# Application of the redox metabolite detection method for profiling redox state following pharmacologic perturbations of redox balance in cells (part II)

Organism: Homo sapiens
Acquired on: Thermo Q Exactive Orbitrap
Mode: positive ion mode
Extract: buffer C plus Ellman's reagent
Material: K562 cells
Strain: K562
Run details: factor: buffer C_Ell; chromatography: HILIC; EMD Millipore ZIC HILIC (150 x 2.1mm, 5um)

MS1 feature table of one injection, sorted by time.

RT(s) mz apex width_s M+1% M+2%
481 401.113 8.2e4 26 - -
481 84.044 6.6e4 22 - -
481 102.055 5.9e4 9 - -
481 440.267 5.4e4 13 - -
483 376.026 5.4e5 37 - -
483 236.149 2.4e5 15 - -
483 210.017 1.7e5 11 - -
483 288.166 1.0e5 15 - -
483 471.292 8.1e4 13 - -
483 154.086 5.6e4 13 - -
483 357.282 5.1e4 13 - -
485 146.171 7.3e4 9 - -
485 146.159 6.7e4 26 - -
485 220.133 4.6e4 17 - -
487 209.003 3.1e5 11 - -
487 231.145 2.7e5 15 - -
487 224.113 1.8e5 17 - -
487 377.030 1.6e5 15 - -
487 100.076 9.3e4 15 - -
487 306.129 7.7e4 11 - -
487 225.048 7.6e4 11 - -
487 304.248 7.1e4 17 - -
487 285.200 6.6e4 17 - -
487 82.014 6.6e4 15 - -
487 160.043 5.8e4 26 - -
487 358.233 5.7e4 13 - -
487 155.107 5.4e4 15 - -
487 250.188 5.3e4 15 - -
487 353.120 4.9e4 13 - -
487 229.129 4.8e4 9 - -
487 200.184 4.6e4 9 - -
490 247.128 6.0e5 17 - -
490 530.997 4.3e5 9 - -
490 279.118 2.8e5 17 - -
490 207.086 2.6e5 13 - -
490 242.123 1.6e5 13 - -
490 270.154 1.4e5 9 - -
490 117.066 1.4e5 11 - -
490 203.066 1.2e5 13 - -
490 226.082 1.2e5 35 - -
490 213.015 1.1e5 9 - -
490 407.020 1.0e5 13 - -
490 283.139 9.3e4 13 - -
490 246.000 6.5e4 17 - -
492 344.090 1.1e6 13 13 -
492 361.207 2.7e5 13 - -
492 276.144 1.4e5 13 - -
492 150.076 9.6e4 9 - -
492 186.076 9.3e4 11 - -
492 328.011 9.0e4 32 - -
492 120.081 8.2e4 15 - -
492 291.021 8.0e4 9 - -
492 444.244 7.9e4 13 - -
492 203.183 7.6e4 17 - -
492 120.056 6.4e4 22 - -
492 131.118 5.6e4 13 - -
492 191.111 4.8e4 11 - -
494 269.039 9.0e5 11 - -
494 259.092 8.8e5 13 10 -
494 203.102 7.4e5 17 7 -
494 204.086 5.1e5 15 - -
494 227.102 3.6e5 30 - -
494 398.008 3.5e5 35 - -
494 395.132 1.9e5 13 29 -
494 565.055 1.5e5 11 - -
494 125.036 6.7e4 9 - -
494 175.043 6.7e4 15 - -
494 151.112 6.0e4 19 - -
496 254.069 3.9e5 15 - -
496 552.075 3.0e5 19 - -
496 260.123 2.2e5 17 - -
496 165.995 1.9e5 13 - -
496 411.092 1.2e5 9 - -
496 666.131 1.0e5 11 - -
496 325.143 1.0e5 11 - -
496 694.023 9.8e4 9 - -
496 576.409 9.7e4 13 - -
496 160.060 8.1e4 9 - -
496 399.250 7.6e4 22 - -
496 978.963 7.2e4 9 - -
498 272.999 7.3e5 17 - -
498 229.957 6.8e5 17 - -
498 90.055 4.7e5 15 - -
498 211.947 3.9e5 15 - -
498 120.011 3.7e5 11 - -
498 262.128 3.4e5 11 - -
498 641.010 3.3e5 15 - -
498 70.777 3.0e5 13 - -
498 70.776 2.1e5 13 - -
498 147.076 1.9e5 26 - -
498 332.075 1.6e5 15 - -
498 185.968 1.6e5 13 - -
498 251.000 1.5e5 76 - -
498 325.007 1.2e5 11 - -
498 256.092 1.1e5 15 - -
498 79.750 1.0e5 15 - -
498 198.128 1.0e5 37 - -
498 259.113 9.4e4 9 - -
498 976.968 9.3e4 15 - -
498 101.107 8.8e4 28 - -
498 168.965 7.4e4 9 - -
498 170.129 7.3e4 30 - -
498 181.990 6.1e4 11 - -
498 238.180 5.0e4 22 - -
500 319.020 4.3e5 15 - -
500 260.160 2.7e5 13 - -
500 106.086 2.7e5 19 - -
500 322.997 2.0e5 17 - -
500 318.979 1.9e5 13 - -
500 183.964 1.5e5 13 - -
500 301.978 1.2e5 13 - -
500 139.975 1.1e5 11 - -
500 318.854 1.1e5 11 - -
500 330.128 1.1e5 15 - -
500 235.092 9.0e4 13 - -
500 343.004 6.1e4 9 - -
502 282.118 8.5e5 13 14 -
502 241.129 4.9e5 19 - -
502 245.113 2.1e5 30 - -
502 298.096 1.9e5 32 - -
502 391.128 1.7e5 19 - -
502 526.043 1.0e5 11 - -
502 111.055 9.1e4 13 - -
502 150.112 7.2e4 11 - -
502 209.153 5.8e4 9 - -
505 322.106 1.0e6 13 - -
505 174.087 1.0e6 15 - -
505 284.196 6.5e5 32 - -
505 264.107 3.8e5 11 - -
505 195.105 3.0e5 26 - -
505 383.399 2.7e5 21 - -
505 474.255 2.4e5 13 - -
505 340.267 1.9e5 63 - -
505 129.066 1.8e5 15 - -
505 139.050 1.8e5 45 - -
505 210.089 1.7e5 17 - -
505 521.013 1.5e5 21 - -
505 105.074 1.4e5 13 - -
505 303.118 1.2e5 9 - -
505 142.086 8.2e4 9 - -
505 246.000 7.9e4 9 - -
507 253.102 8.8e5 17 - -
507 228.144 7.4e5 11 - -
507 286.139 7.1e5 21 - -
507 702.948 4.0e5 26 - -
507 625.737 3.8e5 30 70 -
507 226.180 2.7e5 76 - -
507 256.138 2.4e5 9 - -
507 344.993 2.2e5 21 - -
507 252.144 2.1e5 13 - -
507 236.112 1.9e5 13 - -
507 397.978 1.8e5 17 - -
507 163.133 1.6e5 80 - -
507 308.121 1.3e5 10 - -
507 696.937 1.0e5 17 - -
507 190.071 1.0e5 9 - -
507 290.123 8.1e4 11 - -
509 129.054 1.2e6 9 - -
509 314.084 1.1e6 15 14 -
509 362.968 1.0e6 13 - -
509 187.107 1.0e6 13 - -
509 146.081 8.6e5 17 - -
509 233.063 8.0e5 17 - -
509 147.065 6.8e5 13 - -
509 238.092 6.5e5 11 - -
509 255.118 6.5e5 15 - -
509 230.121 6.2e5 32 - -
509 563.110 5.8e5 15 29 -
509 210.097 5.7e5 9 - -
509 192.065 4.5e5 9 - -
509 219.097 4.3e5 15 - -
509 159.051 4.3e5 9 - -
509 351.158 4.0e5 15 - -
509 111.044 3.7e5 9 - -
509 200.113 3.6e5 11 - -
509 346.124 3.3e5 13 - -
509 286.149 3.1e5 11 - -
509 228.107 3.0e5 11 - -
509 212.104 2.8e5 11 - -
509 181.033 2.3e5 11 - -
509 294.117 1.9e5 13 - -
509 349.099 1.9e5 13 - -
509 313.175 1.8e5 17 - -
509 192.086 1.7e5 11 - -
509 330.058 1.6e5 11 - -
509 128.070 1.5e5 15 - -
509 310.309 1.5e5 9 - -
509 391.283 1.3e5 13 - -
509 260.171 1.3e5 11 - -
509 248.112 1.3e5 9 - -
509 100.039 1.3e5 13 - -
509 157.049 1.3e5 9 - -
509 400.243 1.2e5 11 - -
509 382.121 1.1e5 9 - -
509 328.011 1.0e5 13 - -
509 364.964 1.0e5 11 - -
509 220.133 8.0e4 13 - -
511 156.029 9.0e5 11 - -
511 191.102 8.8e5 13 - -
511 209.077 8.3e5 13 - -
511 257.066 7.7e5 11 - -
511 194.084 6.3e5 19 - -
511 513.125 6.2e5 13 - -
511 148.060 5.9e5 13 - -
511 144.029 5.8e5 13 - -
511 231.097 5.5e5 19 - -
511 147.029 5.5e5 9 - -
511 178.071 5.5e5 11 - -
511 337.160 4.8e5 11 - -
511 302.070 4.5e5 9 - -
511 707.074 3.8e5 11 - -
511 223.081 3.7e5 9 - -
511 167.034 3.4e5 11 - -
511 99.044 3.3e5 11 - -
511 212.087 3.2e5 15 - -
511 299.134 3.1e5 15 - -
511 233.026 3.1e5 9 - -
511 228.195 3.0e5 41 - -
511 721.054 2.7e5 9 - -
511 191.066 2.6e5 13 - -
511 215.016 2.5e5 9 - -
511 384.950 2.5e5 11 - -
511 202.034 2.3e5 9 - -
511 157.013 2.2e5 9 - -
511 128.034 2.1e5 9 - -
511 162.040 2.1e5 11 - -
511 294.054 1.7e5 21 - -
511 660.062 1.5e5 11 - -
511 234.185 1.5e5 28 - -
511 166.086 1.5e5 15 - -
511 203.066 1.5e5 9 - -
511 119.034 1.5e5 9 - -
511 353.054 1.5e5 11 - -
511 378.942 1.3e5 17 - -
513 285.046 1.0e6 11 - -
513 444.056 9.4e5 11 - -
513 144.065 9.3e5 11 - -
513 177.043 9.0e5 11 - -
513 342.044 8.8e5 11 - -
513 499.056 8.2e5 11 - -
513 448.050 8.2e5 11 - -
513 179.040 7.9e5 11 - -
513 292.102 7.7e5 15 - -
513 283.049 7.0e5 11 - -
513 719.056 6.9e5 11 - -
513 109.028 6.9e5 9 - -
513 287.043 6.6e5 11 - -
513 497.059 6.3e5 11 - -
513 501.053 6.1e5 11 - -
513 391.052 5.2e5 11 - -
513 393.050 5.0e5 11 - -
513 442.059 4.9e5 11 - -
513 264.053 4.5e5 9 - -
513 111.008 4.4e5 11 - -
513 386.146 4.0e5 11 - -
513 230.113 3.6e5 15 - -
513 360.139 3.5e5 13 - -
513 275.134 3.2e5 17 - -
513 503.050 3.1e5 9 - -
513 181.037 3.1e5 11 - -
513 450.047 3.0e5 11 - -
513 395.046 2.8e5 11 - -
513 430.229 2.7e5 17 - -
513 414.177 2.6e5 9 - -
513 414.005 2.5e5 13 - -
513 213.094 2.3e5 13 - -
513 289.040 2.2e5 11 - -
513 389.055 2.2e5 9 - -
513 344.041 2.0e5 11 - -
513 80.948 1.8e5 11 - -
513 399.144 1.7e5 15 - -
513 119.085 1.6e5 71 - -
513 186.076 1.4e5 9 - -
513 87.044 1.2e5 9 - -
515 230.095 8.6e5 15 - -
515 230.027 7.9e5 52 - -
515 219.026 7.7e5 11 - -
515 142.047 7.2e5 6 - -
515 317.181 4.0e5 11 - -
515 332.146 3.8e5 9 - -
515 202.068 2.5e5 9 - -
515 373.207 1.9e5 19 - -
517 157.074 1.1e6 11 - -
517 125.076 1.1e6 11 - -
517 332.094 9.7e5 9 - -
517 84.044 4.4e5 13 - -
517 89.107 3.9e5 11 - -
517 407.075 2.9e5 6 - -
517 193.095 2.8e5 11 - -
517 177.127 2.1e5 80 - -
517 348.069 1.2e5 9 - -
520 336.086 1.0e6 9 - -
520 251.123 9.5e5 11 - -
520 138.066 9.0e5 9 - -
520 158.165 5.0e5 84 - -
520 83.060 1.8e5 9 - -
522 296.065 1.0e6 19 - -
522 951.041 5.8e5 6 - -
524 125.000 8.7e5 15 - -
526 259.107 1.1e6 17 - -
526 87.079 9.6e5 17 - -
526 258.091 8.4e5 11 - -
526 612.169 8.4e5 15 - -
526 132.099 7.3e5 9 - -
526 132.044 6.8e5 15 - -
526 154.058 6.7e5 19 - -
526 367.065 6.2e5 15 - -
526 525.284 5.9e5 9 - -
526 132.109 4.9e5 9 - -
528 131.870 8.6e5 15 - -
528 132.285 6.0e5 13 - -
530 72.055 8.6e5 17 - -
530 264.142 7.4e5 13 - -
533 170.096 4.5e5 49 - -
533 249.155 3.8e5 9 - -
535 336.086 4.3e5 9 - -
535 123.988 3.6e5 15 - -
535 258.219 2.0e5 9 - -
537 309.128 1.0e6 13 - -
537 141.999 9.9e5 15 - -
537 83.060 6.8e5 13 - -
537 391.101 5.7e5 9 - -
537 420.331 4.9e5 19 - -
537 371.041 3.7e5 9 - -
537 626.238 2.9e5 32 - -
537 435.057 2.7e5 9 - -
539 176.091 1.1e6 11 - -
539 234.077 9.1e5 9 - -
539 213.098 7.9e5 24 - -
539 158.165 7.9e5 17 - -
539 112.112 7.1e5 24 - -
539 377.202 6.0e5 9 - -
539 162.076 5.8e5 17 - -
539 84.044 5.7e5 11 - -
539 244.165 5.2e5 15 - -
539 427.159 4.6e5 9 - -
539 118.079 4.0e5 13 - -
539 127.039 3.5e5 9 - -
539 760.582 2.7e5 19 - -
539 144.065 2.4e5 9 - -
539 158.154 2.2e5 9 - -
539 399.144 2.2e5 9 - -
539 177.127 2.1e5 13 - -
539 210.061 1.7e5 9 - -
539 308.217 1.1e5 11 - -
541 72.081 1.1e6 15 - -
541 157.074 9.3e5 13 - -
541 502.136 8.1e5 11 - -
541 145.049 5.1e5 13 - -
541 156.084 5.0e5 11 - -
541 338.341 4.0e5 19 - -
541 237.108 3.9e5 9 - -
541 248.034 3.8e5 11 - -
541 171.054 3.3e5 9 - -
541 381.144 2.4e5 9 - -
541 89.107 2.4e5 11 - -
541 334.138 2.1e5 9 - -
541 194.117 1.7e5 9 - -
543 170.092 1.1e6 28 - -
543 174.039 8.1e5 43 - -
543 235.633 7.9e5 13 - -
543 202.180 5.6e5 49 - -
543 170.050 5.5e5 11 - -
543 214.091 4.3e5 43 - -
543 625.737 4.1e5 21 - -
543 163.060 3.5e5 13 - -
543 470.260 2.9e5 9 - -
543 111.055 2.3e5 13 - -
545 192.050 1.0e6 43 - -
545 73.789 8.2e5 15 - -
545 152.047 4.5e5 43 - -
545 277.199 4.1e5 47 - -
545 135.101 3.7e5 39 - -
545 79.021 3.0e5 41 - -
545 272.171 2.8e5 13 - -
545 152.031 2.7e5 13 - -
545 122.096 1.6e5 9 - -
548 151.048 7.1e5 11 - -
548 130.041 6.5e5 13 - -
548 92.016 5.4e5 15 - -
548 428.036 4.6e5 13 - -
548 524.057 4.5e5 13 - -
548 358.163 4.4e5 13 - -
548 112.039 3.5e5 17 - -
548 73.901 2.7e5 13 - -
548 304.161 2.2e5 9 - -
550 136.062 1.1e6 17 - -
550 147.123 1.0e6 15 - -
550 130.089 7.6e5 15 - -
550 177.123 4.9e5 13 - -
550 88.076 3.0e5 17 - -
550 147.321 2.9e5 13 - -
550 146.834 2.9e5 13 - -
550 277.103 2.9e5 9 - -
550 194.084 2.6e5 9 - -
550 144.982 2.0e5 13 - -
552 171.076 1.1e6 19 - -
552 293.145 7.7e5 11 - -
552 190.118 7.2e5 13 - -
552 914.143 5.1e5 11 - -
